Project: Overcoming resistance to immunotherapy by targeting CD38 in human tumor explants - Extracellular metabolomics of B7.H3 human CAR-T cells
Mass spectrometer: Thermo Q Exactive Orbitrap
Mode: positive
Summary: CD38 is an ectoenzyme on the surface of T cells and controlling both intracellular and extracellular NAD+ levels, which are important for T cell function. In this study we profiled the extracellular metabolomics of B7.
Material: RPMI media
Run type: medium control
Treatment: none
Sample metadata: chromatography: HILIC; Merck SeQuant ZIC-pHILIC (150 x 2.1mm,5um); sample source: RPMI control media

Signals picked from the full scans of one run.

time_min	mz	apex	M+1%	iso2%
2.65	188.128	5.6e5	-	-
2.65	156.102	5.2e5	-	-
2.67	202.108	2.9e6	10	-
2.67	173.079	1.6e6	-	-
2.67	194.093	1.2e6	-	-
2.67	130.086	1.2e6	-	-
2.67	693.270	5.4e5	39	-
2.67	262.129	4.3e5	-	-
2.67	112.076	4.2e5	-	-
2.67	230.066	4.0e5	-	-
2.68	168.123	3.1e6	8	-
2.68	100.076	1.6e6	-	-
2.68	268.129	1.2e6	-	-
2.68	89.060	1.2e6	-	-
2.68	260.186	1.2e6	-	-
2.68	95.060	1.0e6	-	-
2.68	116.017	9.2e5	-	-
2.68	147.055	8.6e5	-	-
2.68	208.097	7.6e5	-	-
2.68	157.170	7.5e5	-	-
2.68	166.088	7.3e5	-	-
2.68	258.080	5.5e5	-	-
2.68	172.080	4.6e5	-	-
2.68	228.048	4.4e5	-	-
2.68	229.071	3.9e5	-	-
2.70	166.088	1.3e6	-	-
2.70	76.039	1.1e6	-	-
2.70	182.045	6.9e5	-	-
2.72	185.129	3.8e5	-	-
2.74	137.082	1.4e6	-	-
2.74	356.067	1.1e6	-	-
2.74	500.197	9.0e5	-	-
2.74	256.082	8.7e5	-	-
2.74	206.139	4.8e5	-	-
2.74	194.104	4.1e5	-	-
2.76	98.071	1.4e6	-	-
2.76	85.076	1.2e6	-	-
2.76	146.045	8.5e5	-	-
2.76	228.087	8.2e5	-	-
2.76	269.092	7.3e5	-	-
2.76	537.152	6.9e5	36	-
2.76	206.103	5.6e5	-	-
2.76	283.093	5.1e5	-	-
2.76	131.082	4.6e5	-	-
2.78	215.103	2.7e6	12	-
2.78	166.089	2.6e6	-	-
2.78	323.106	9.1e5	-	-
2.78	210.076	4.8e5	-	-
2.78	184.080	4.3e5	-	-
2.78	414.130	4.1e5	-	-
2.80	211.108	2.8e6	-	-
2.80	214.071	2.5e6	11	-
2.80	110.024	6.9e5	-	-
2.80	166.043	5.7e5	-	-
2.82	188.056	2.0e6	-	-
2.82	181.109	1.7e6	-	-
2.82	125.082	9.4e5	-	-
2.82	187.060	9.3e5	-	-
2.82	307.093	9.1e5	-	-
2.82	199.108	8.3e5	-	-
2.82	206.066	6.8e5	-	-
2.82	488.197	5.6e5	-	-
2.82	175.098	5.2e5	-	-
2.82	273.108	4.2e5	-	-
2.82	122.060	3.8e5	-	-
2.82	150.068	3.6e5	-	-
2.84	73.076	1.8e6	-	-
2.84	266.114	1.3e6	14	-
2.84	121.076	1.3e6	-	-
2.84	191.093	7.4e5	-	-
2.84	172.060	5.1e5	-	-
2.84	171.149	4.4e5	-	-
2.84	149.078	3.7e5	-	-
2.86	162.103	3.6e6	11	-
2.86	202.180	3.2e6	15	-
2.86	161.071	9.2e5	-	-
2.86	131.061	5.7e5	-	-
2.86	250.092	4.6e5	-	-
2.86	271.093	4.0e5	-	-
2.88	128.051	2.6e6	-	-
2.88	288.087	1.4e6	19	-
2.88	231.124	9.5e5	-	-
2.88	289.118	5.9e5	-	-
2.88	279.091	4.9e5	-	-
2.88	102.091	4.4e5	-	-
2.90	124.059	2.6e6	-	-
2.90	280.102	8.3e5	-	-
2.90	262.092	7.0e5	-	-
2.90	200.201	6.8e5	-	-
2.90	123.079	4.7e5	-	-
2.90	143.045	4.5e5	-	-
2.90	252.108	3.7e5	-	-
2.92	166.091	3.1e6	-	-
2.92	152.082	2.8e6	-	-
2.92	157.061	2.6e6	-	-
2.92	158.118	2.3e6	-	-
2.92	225.087	1.6e6	-	-
2.92	107.060	1.6e6	-	-
2.92	108.045	8.6e5	-	-
2.92	142.050	5.9e5	-	-
2.94	248.103	2.1e6	-	-
2.94	226.108	1.9e6	-	-
2.94	127.055	1.5e6	-	-
2.94	166.040	8.5e5	-	-
2.94	166.109	6.0e5	-	-
2.94	206.029	5.5e5	-	-
2.94	280.093	4.9e5	-	-
2.94	404.229	3.6e5	-	-
2.95	201.124	1.7e6	-	-
2.95	203.082	7.5e5	-	-
2.95	167.118	4.1e5	-	-
2.97	85.076	2.7e6	-	-
2.97	146.060	2.7e6	15	16
2.97	231.098	2.0e6	-	-
2.97	120.066	1.3e6	-	-
2.97	235.119	6.9e5	-	-
2.97	435.151	5.6e5	-	-
2.97	89.071	4.1e5	-	-
2.97	126.103	3.7e5	-	-
2.99	227.066	2.4e6	14	-
2.99	74.060	2.3e6	-	-
2.99	314.181	1.3e6	-	-
2.99	297.154	6.7e5	-	-
2.99	244.082	6.6e5	-	-
2.99	187.080	4.3e5	-	-
2.99	284.124	4.2e5	-	-
3.01	180.066	2.2e6	-	-
3.01	105.034	1.4e6	-	-
3.01	118.065	1.2e6	-	-
3.01	278.125	6.6e5	-	-
3.01	242.066	6.5e5	-	-
3.01	272.186	5.0e5	-	-
3.01	84.044	4.7e5	-	-
3.03	119.061	2.6e6	-	-
3.03	174.055	2.2e6	13	-
3.03	201.087	1.9e6	12	-
3.03	264.134	1.5e6	21	-
3.03	268.108	1.2e6	-	-
3.03	116.071	1.2e6	-	-
3.03	295.140	1.0e6	-	-
3.03	237.135	9.1e5	-	-
3.03	244.095	7.9e5	-	-
3.03	180.077	7.8e5	-	-
3.03	80.049	7.4e5	-	-
3.03	242.223	7.3e5	-	-
3.03	210.088	6.9e5	-	-
3.03	187.225	6.6e5	-	-
3.03	215.066	4.7e5	-	-
3.03	229.272	4.3e5	-	-
3.03	202.144	4.3e5	-	-
3.03	438.206	3.7e5	-	-
3.05	164.082	3.1e6	10	-
3.05	141.102	1.5e6	-	-
3.05	79.042	7.2e5	-	-
3.05	187.054	4.7e5	-	-
3.07	123.020	1.3e6	-	-
3.07	123.046	6.1e5	-	-
3.07	115.050	5.9e5	-	-
3.07	288.108	5.0e5	-	-
3.07	224.030	4.2e5	-	-
3.07	138.103	4.1e5	-	-
3.07	222.088	3.6e5	-	-
3.09	123.059	3.0e6	-	-
3.09	228.098	1.1e6	-	-
3.09	150.058	6.1e5	-	-
3.09	375.130	4.0e5	-	-
3.09	177.077	3.8e5	-	-
3.09	235.081	3.6e5	-	-
3.11	190.050	3.4e6	13	-
3.11	247.174	1.5e6	-	-
3.11	139.098	8.1e5	-	-
3.11	168.090	5.4e5	-	-
3.13	97.076	1.7e6	-	-
3.13	282.120	4.9e5	-	-
3.13	231.080	3.6e5	-	-
3.15	97.040	1.6e6	-	-
3.15	248.113	7.8e5	-	-
3.15	322.140	6.7e5	-	-
3.15	166.156	6.0e5	-	-
3.15	199.054	3.8e5	-	-
3.17	228.269	2.2e6	-	-
3.17	211.072	1.7e6	-	-
3.17	264.108	1.5e6	-	-
3.17	220.108	1.5e6	-	-
3.17	339.130	9.9e5	-	-
3.17	160.061	9.8e5	-	-
3.17	247.108	8.9e5	-	-
3.17	166.042	7.3e5	-	-
3.17	290.069	7.2e5	-	-
3.17	205.097	6.2e5	-	-
3.17	318.072	5.4e5	-	-
3.17	213.124	4.5e5	-	-
3.18	399.027	1.1e6	-	-
3.18	330.166	1.1e6	-	-
3.18	218.066	8.1e5	-	-
3.18	296.060	7.6e5	-	-
3.18	251.103	7.0e5	-	-
3.18	160.087	6.6e5	-	-
3.18	520.154	4.1e5	-	-
3.20	168.066	1.8e6	-	-
